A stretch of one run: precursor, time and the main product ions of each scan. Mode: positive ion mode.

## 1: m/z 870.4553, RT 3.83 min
870.461:53 741.384:17 740.360:17 739.397:15 739.358:27 721.347:15 629.331:19 628.329:100 497.231:22 398.169:43 384.289:16 353.246:16 340.155:15 229.119:19 227.124:15 215.141:20 213.090:18 201.153:15

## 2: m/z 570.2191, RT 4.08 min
554.239:21 554.228:20 553.215:25 552.383:15 552.207:100 550.205:14 535.194:51 534.196:61 518.189:27 517.189:34 516.186:64 478.170:16 382.266:17 302.138:18 265.122:20 217.106:15 201.125:23 159.093:16

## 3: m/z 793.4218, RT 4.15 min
555.262:13 554.276:18 538.280:23 536.255:12 517.308:21 516.290:19 514.277:24 512.296:14 510.282:16 499.289:19 498.287:25 497.281:13 496.274:30 481.280:46 480.275:100 478.258:20 463.267:21 462.263:35

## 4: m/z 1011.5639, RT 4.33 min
1011.562:13 886.549:11 500.292:13 499.289:33 498.286:87 497.275:53 496.272:100 482.282:18 481.276:24 480.277:66 479.272:11 478.248:19 463.270:13 462.269:44 450.268:14 356.194:11 353.254:19 126.022:16

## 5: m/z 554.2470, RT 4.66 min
554.244:100 537.234:5 536.230:8 534.495:5 514.185:4 502.247:4 479.271:7 465.837:5 439.362:5 422.277:5 411.744:4 382.195:4 312.237:5 184.064:4 182.200:5 167.070:5 109.068:6 99.088:4

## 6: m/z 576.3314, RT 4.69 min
498.283:9 481.273:8 480.278:10 466.270:11 464.264:12 463.269:39 462.266:100 338.255:14 337.250:56 319.239:13 241.199:11 239.175:9 228.179:8 227.145:9 209.131:9 208.063:23 135.120:8 126.028:21

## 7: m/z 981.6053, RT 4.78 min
643.398:8 578.304:8 554.252:9 518.201:9 517.297:10 516.297:20 500.288:13 499.290:20 498.285:43 482.265:10 481.279:29 480.274:40 464.249:9 463.269:24 462.265:100 337.254:17 222.927:8 211.268:10

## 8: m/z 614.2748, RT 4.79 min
572.223:30 556.249:25 554.244:77 536.201:29 498.289:28 464.255:21 463.270:35 462.267:100 431.089:17 340.283:19 337.246:45 319.241:18 294.185:17 183.121:16 147.044:16 120.091:16 110.092:17 91.064:17

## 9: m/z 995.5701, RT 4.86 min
995.568:12 912.484:15 866.372:12 543.252:11 535.383:11 502.221:12 499.298:21 498.285:77 493.510:13 482.271:17 481.280:24 480.279:100 464.278:14 462.278:29 355.270:13 305.030:14 300.171:11 130.050:13

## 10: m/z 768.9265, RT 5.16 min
523.290:19 522.404:6 522.282:47 517.322:9 504.279:7 500.304:20 483.303:9 482.292:39 480.264:8 467.292:7 466.282:10 465.285:32 464.281:100 441.402:7 339.270:7 302.248:6 155.109:6 114.130:7

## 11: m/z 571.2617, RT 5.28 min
571.259:100 520.301:23 491.311:16 477.348:20 476.342:55 475.337:61 458.331:19 457.325:30 439.314:25 376.199:16 349.287:15 342.407:15 250.182:15 225.162:17 202.109:23 184.094:16 173.135:15 129.143:14

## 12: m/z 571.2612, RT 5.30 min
571.261:100 520.349:13 504.316:34 502.297:31 491.325:20 489.378:15 476.342:20 475.340:50 473.527:12 458.328:14 457.325:45 454.364:15 440.319:21 377.288:20 283.172:12 229.155:14 227.180:12 142.069:12

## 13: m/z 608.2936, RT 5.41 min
608.294:100 591.284:10 590.300:9 589.633:8 589.291:8 487.801:8 487.138:10 453.010:10 451.319:8 397.267:8 340.211:8 288.931:8 263.149:8 213.169:8 196.116:8 145.106:8 125.980:8 110.078:11

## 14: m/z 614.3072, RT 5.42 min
614.309:100 612.288:18 611.310:13 597.032:12 561.287:13 475.282:14 463.286:24 421.764:12 383.320:14 347.002:11 260.880:13 255.972:12 225.167:11 191.179:11 187.149:14 157.106:11 135.120:12 104.113:12

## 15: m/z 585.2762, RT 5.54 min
585.272:100 583.260:23 567.342:14 567.255:28 502.737:14 471.293:16 467.498:11 458.201:11 445.336:18 368.295:12 297.120:32 287.193:12 282.149:11 275.161:13 198.038:14 175.146:12 161.140:14 128.063:12

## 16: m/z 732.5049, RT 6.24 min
675.263:13 661.097:14 637.324:18 502.302:14 488.991:17 437.196:16 398.129:17 323.157:14 320.306:28 319.306:34 319.238:19 318.299:100 318.184:14 300.286:24 282.314:15 282.280:33 254.276:15 110.075:15

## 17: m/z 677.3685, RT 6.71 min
677.369:100 516.370:8 516.328:8 459.253:10 450.722:8 449.187:8 421.355:9 384.012:8 367.079:8 359.260:8 339.289:11 322.082:8 239.231:12 204.084:9 184.078:14 146.984:13 140.068:13 123.038:9

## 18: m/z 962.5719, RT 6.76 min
592.330:1 456.296:5 455.295:24 454.292:100 438.284:3 437.285:9 436.357:1 436.283:23 394.242:2 393.239:6 315.280:2 314.276:11 313.275:36 312.796:2 282.278:2 216.064:3 184.072:2 173.027:2

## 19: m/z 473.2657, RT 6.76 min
467.202:11 449.196:21 434.236:13 433.232:100 415.221:9 353.266:14 313.272:43 308.943:6 287.096:6 246.988:7 240.076:6 232.109:6 195.006:8 176.996:8 137.000:6 136.936:6 118.091:6 84.004:6

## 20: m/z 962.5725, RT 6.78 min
520.336:6 519.320:10 518.319:25 497.344:10 496.337:30 455.294:31 455.139:5 454.292:100 437.280:15 436.281:24 394.251:5 393.239:8 314.274:10 313.273:47 216.064:12 184.077:5 125.937:5 104.112:5

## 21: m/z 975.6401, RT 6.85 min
711.391:5 570.269:6 522.351:11 520.342:7 519.324:15 518.319:30 517.342:5 501.162:6 498.348:17 497.341:45 496.465:8 496.339:100 459.252:9 435.326:5 265.251:6 232.071:6 152.108:5 104.112:10

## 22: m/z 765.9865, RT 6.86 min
763.474:10 762.982:7 544.354:7 520.327:12 519.323:38 518.322:100 515.312:7 496.346:15 470.810:7 459.356:6 459.240:14 439.368:11 260.135:7 184.076:7 105.116:9 104.129:6 104.110:37 84.086:8

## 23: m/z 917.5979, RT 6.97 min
546.341:22 545.339:34 544.338:73 522.352:42 485.264:21 482.356:28 482.323:14 481.310:18 480.305:100 439.308:11 438.301:29 373.160:10 371.453:13 341.704:11 339.290:30 198.053:10 133.091:12 104.113:24

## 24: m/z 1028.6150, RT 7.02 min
919.627:8 649.069:9 546.340:14 545.342:42 544.334:100 529.256:12 525.198:9 522.352:23 518.322:15 510.354:8 499.828:8 496.340:11 486.261:8 485.264:26 296.176:8 293.214:10 270.891:8 104.110:23

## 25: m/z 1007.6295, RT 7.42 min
527.305:7 526.368:5 526.293:18 525.373:12 524.373:37 504.306:5 484.326:6 483.328:45 482.325:100 466.330:5 465.317:5 464.313:21 421.273:5 343.309:5 341.306:31 216.066:5 184.073:9 104.113:4

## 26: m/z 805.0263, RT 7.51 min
803.415:6 675.640:5 666.705:6 562.317:7 547.357:35 546.351:100 527.647:5 505.340:6 488.283:5 437.768:6 380.131:5 338.270:6 184.078:12 173.030:7 140.145:6 129.106:7 104.110:42 86.099:6

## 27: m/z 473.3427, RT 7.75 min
473.345:100 401.675:22 375.329:14 352.138:18 338.212:14 337.094:15 321.240:17 299.201:18 292.130:17 259.114:15 211.072:16 209.148:13 205.131:13 191.154:14 129.140:14 126.067:18 115.052:18 110.105:15

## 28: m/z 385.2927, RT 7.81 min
385.292:100 380.341:10 325.173:13 324.325:16 305.274:10 273.256:10 235.214:10 179.144:11 149.164:12 149.131:9 149.014:11 148.975:9 134.100:12 125.102:10 121.102:11 95.094:10 91.058:11 83.092:12

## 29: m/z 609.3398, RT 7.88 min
609.341:100 604.476:4 479.394:4 353.199:4 352.261:4 351.244:6 333.248:5 321.235:12 311.258:8 286.161:5 279.163:4 264.175:5 244.122:5 218.122:5 217.128:4 214.812:5 145.070:5 86.076:6

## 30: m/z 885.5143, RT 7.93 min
851.447:7 485.311:10 485.233:19 484.248:38 483.244:100 482.360:8 479.185:7 443.255:7 442.277:7 427.335:8 426.265:16 425.260:91 425.069:7 409.992:7 367.189:7 314.278:8 313.273:10 301.955:8

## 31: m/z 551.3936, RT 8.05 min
379.224:11 377.268:11 374.766:23 374.256:100 373.955:17 355.203:11 308.145:12 306.128:12 293.142:12 258.170:12 243.142:30 206.123:12 197.120:15 184.071:15 149.018:22 144.130:11 112.034:15 108.088:12

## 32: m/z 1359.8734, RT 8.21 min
691.250:3 671.648:5 528.207:2 377.278:3 369.147:3 368.141:5 367.145:15 366.209:3 366.139:100 335.989:3 319.220:3 205.094:2 204.086:13 186.089:3 168.061:3 155.020:3 139.060:2 111.905:3

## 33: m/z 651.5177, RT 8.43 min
399.206:8 373.220:23 371.216:8 353.264:19 351.250:9 323.250:13 323.220:35 322.247:21 321.238:100 321.035:9 319.221:20 233.175:8 226.139:8 224.015:9 197.089:11 193.124:9 158.887:9 129.161:8

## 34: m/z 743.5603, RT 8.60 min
743.562:100 458.288:13 415.219:15 413.228:15 389.298:16 387.283:15 387.179:13 386.254:24 386.201:14 385.261:26 379.284:17 379.249:15 293.719:13 265.250:20 253.130:32 184.076:14 181.201:14 107.091:15

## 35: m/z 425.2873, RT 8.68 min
425.288:100 423.145:17 367.179:13 346.314:11 295.209:10 253.190:10 245.229:10 206.112:10 163.066:9 149.135:14 142.954:12 123.047:10 121.073:16 117.063:11 113.002:9 98.989:10 95.089:11 91.979:10

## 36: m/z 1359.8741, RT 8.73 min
1356.885:3 691.242:6 690.233:4 672.724:3 671.648:5 670.631:3 528.196:5 455.170:3 433.202:3 367.146:21 366.141:100 365.448:3 282.277:3 205.094:3 204.087:25 186.077:10 168.085:3 144.071:3

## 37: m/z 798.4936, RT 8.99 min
798.484:14 605.557:11 538.277:14 521.285:12 520.258:18 502.254:22 489.303:16 482.293:18 473.399:12 469.359:12 445.346:14 378.247:11 333.277:12 323.136:11 305.246:13 238.874:11 184.074:100 104.113:10

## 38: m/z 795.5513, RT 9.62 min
520.270:17 502.255:49 499.286:18 498.288:22 484.248:17 482.276:19 481.278:34 480.277:100 463.264:34 462.266:75 422.339:15 355.264:28 337.248:18 285.182:16 236.092:16 184.076:44 148.007:20 126.025:73

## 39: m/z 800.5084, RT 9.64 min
800.512:69 784.520:12 782.506:14 675.492:22 643.621:11 619.464:14 540.273:13 538.283:23 522.261:15 521.272:43 520.269:100 503.263:21 502.260:68 484.246:20 463.276:16 395.257:11 184.076:92 148.007:76

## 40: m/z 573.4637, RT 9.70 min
571.523:16 571.416:100 571.304:16 441.252:16 370.810:20 311.266:17 295.154:16 265.182:18 255.215:16 240.967:18 232.162:24 208.102:17 206.091:17 197.081:16 143.023:19 113.135:18 109.068:19 81.065:18

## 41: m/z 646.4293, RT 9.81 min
646.426:100 601.444:18 599.477:15 587.400:19 586.410:22 534.297:21 474.278:22 349.662:14 306.229:14 278.134:14 244.128:14 229.119:16 140.116:15 133.110:17 132.106:25 124.077:14 103.046:16 59.003:13

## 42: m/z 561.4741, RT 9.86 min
559.489:28 559.386:37 512.588:26 500.367:98 464.162:26 448.270:100 388.250:40 327.334:25 312.182:30 305.182:39 294.131:25 283.256:27 254.132:25 240.043:26 236.130:46 189.096:25 167.109:31 152.140:25

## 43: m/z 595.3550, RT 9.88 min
538.394:24 537.393:100 426.316:12 340.359:15 312.326:13 300.290:17 294.151:17 284.941:17 272.136:18 269.249:15 235.192:12 221.077:15 212.777:13 203.115:15 127.149:15 122.858:19 117.093:13 95.087:16

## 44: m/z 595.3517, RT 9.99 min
593.332:14 539.396:18 538.441:14 538.399:40 537.391:100 493.058:15 370.394:16 337.201:14 295.159:14 291.193:15 279.153:16 164.078:14 157.109:16 153.091:14 127.152:14 112.083:14 89.065:16 82.948:14

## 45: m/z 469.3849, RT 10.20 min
469.385:100 467.538:12 423.153:11 387.237:12 365.170:13 337.160:14 335.192:13 331.139:12 321.205:12 268.264:12 233.151:11 209.081:18 207.991:11 196.074:11 183.065:12 179.104:11 139.109:11 132.995:12

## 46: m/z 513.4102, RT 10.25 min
513.410:100 469.337:14 442.364:14 441.369:15 429.267:16 375.302:17 308.976:14 293.180:16 286.322:15 275.122:14 270.162:15 264.281:15 261.255:15 211.099:14 147.080:18 138.070:14 135.083:13 90.067:20

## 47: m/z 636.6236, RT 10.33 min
618.627:17 369.238:15 347.191:14 315.178:15 310.110:14 298.305:15 282.276:22 265.270:22 264.271:100 254.321:14 252.265:23 250.256:32 249.217:14 221.118:14 199.148:17 174.093:18 158.968:15 129.064:17

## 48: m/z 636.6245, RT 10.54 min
618.661:12 527.898:11 521.359:12 488.423:17 471.220:14 463.476:12 384.145:11 357.138:12 309.280:15 299.166:11 282.283:23 279.132:12 264.268:100 232.132:11 225.111:11 184.893:11 92.089:13 64.974:11

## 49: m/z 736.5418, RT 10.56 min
734.556:21 664.511:9 609.301:9 597.494:13 575.522:15 566.422:9 463.054:10 291.237:11 206.123:10 203.107:12 197.078:10 184.075:100 181.169:9 175.033:9 164.925:9 160.075:10 125.004:10 50.026:9

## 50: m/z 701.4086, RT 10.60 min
701.408:36 643.313:13 613.989:15 528.382:12 415.192:14 389.234:15 355.064:14 336.904:16 331.848:16 321.158:13 205.119:14 205.085:13 204.914:13 185.077:12 184.074:100 183.065:15 133.098:13 58.064:16

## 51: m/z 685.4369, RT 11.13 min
685.437:100 683.557:17 667.669:16 631.613:26 620.418:15 519.391:13 496.348:14 366.100:14 360.983:14 356.995:19 300.311:16 283.093:13 273.076:16 264.279:14 232.179:14 195.227:19 186.123:15 89.067:16

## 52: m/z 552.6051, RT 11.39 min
550.730:21 550.625:100 549.354:14 508.406:14 388.184:18 355.072:16 307.161:16 288.114:15 282.320:29 268.301:16 254.285:55 249.192:15 225.051:14 175.154:15 149.139:15 90.979:17 60.998:18 56.889:16

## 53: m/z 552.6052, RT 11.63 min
550.624:100 550.408:15 521.588:17 511.432:14 483.524:15 464.514:28 415.289:16 387.245:16 311.294:18 298.112:16 297.149:15 282.314:21 254.285:25 253.044:15 249.163:14 201.108:13 142.942:13 107.047:15

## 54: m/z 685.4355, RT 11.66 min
685.436:100 683.530:13 683.132:13 554.010:13 545.504:12 378.161:13 371.189:13 362.153:12 347.250:12 325.208:14 309.064:13 296.132:15 283.109:12 243.058:14 184.067:16 152.089:12 123.053:14 99.090:13

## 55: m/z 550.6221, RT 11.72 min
550.627:100 507.337:13 464.512:11 461.397:15 413.302:13 381.199:12 357.201:12 338.367:12 325.206:12 301.139:12 282.316:28 254.301:13 254.279:31 252.158:15 244.944:23 211.178:12 191.029:11 136.876:12

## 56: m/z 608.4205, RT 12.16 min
608.426:100 606.429:16 605.461:15 555.481:12 522.585:13 520.581:21 471.334:13 454.496:18 359.978:11 316.192:11 284.972:12 283.343:15 283.289:12 282.314:49 269.073:11 257.003:11 200.948:14 85.070:15

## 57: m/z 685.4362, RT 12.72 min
685.435:100 671.663:13 560.251:13 546.415:13 444.365:15 419.917:13 335.141:15 327.133:12 283.149:12 278.187:13 269.089:12 243.942:13 174.997:15 170.973:13 164.152:13 137.056:12 135.085:16 97.074:13

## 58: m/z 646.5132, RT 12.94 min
646.505:12 631.476:17 630.478:20 626.455:12 444.307:13 395.125:12 383.177:14 329.146:20 324.886:12 302.976:14 264.259:13 262.249:21 233.140:19 232.133:100 217.106:12 150.930:11 81.075:13 48.041:15

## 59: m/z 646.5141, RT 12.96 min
632.638:10 563.354:9 462.352:9 399.971:12 385.183:11 343.125:10 301.169:11 271.118:12 263.265:9 262.249:13 233.134:18 232.133:100 177.020:10 161.018:11 150.996:12 144.117:12 137.127:10 90.978:10

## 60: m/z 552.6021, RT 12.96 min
550.620:100 544.816:16 494.341:13 468.252:13 465.513:17 446.122:15 442.255:14 434.394:13 415.294:13 315.987:16 282.310:21 268.304:12 267.114:12 254.286:12 219.102:15 148.937:12 132.008:13 111.119:14

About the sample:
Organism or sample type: Mus musculus
Instrument: maXis
Preparation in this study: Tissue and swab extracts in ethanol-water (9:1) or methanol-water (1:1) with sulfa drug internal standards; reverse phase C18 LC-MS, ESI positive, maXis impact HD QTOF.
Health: healthy
Method: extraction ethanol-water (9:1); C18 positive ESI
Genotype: germ free
Sex: female
Extract: ethanol-water (9:1)
Project: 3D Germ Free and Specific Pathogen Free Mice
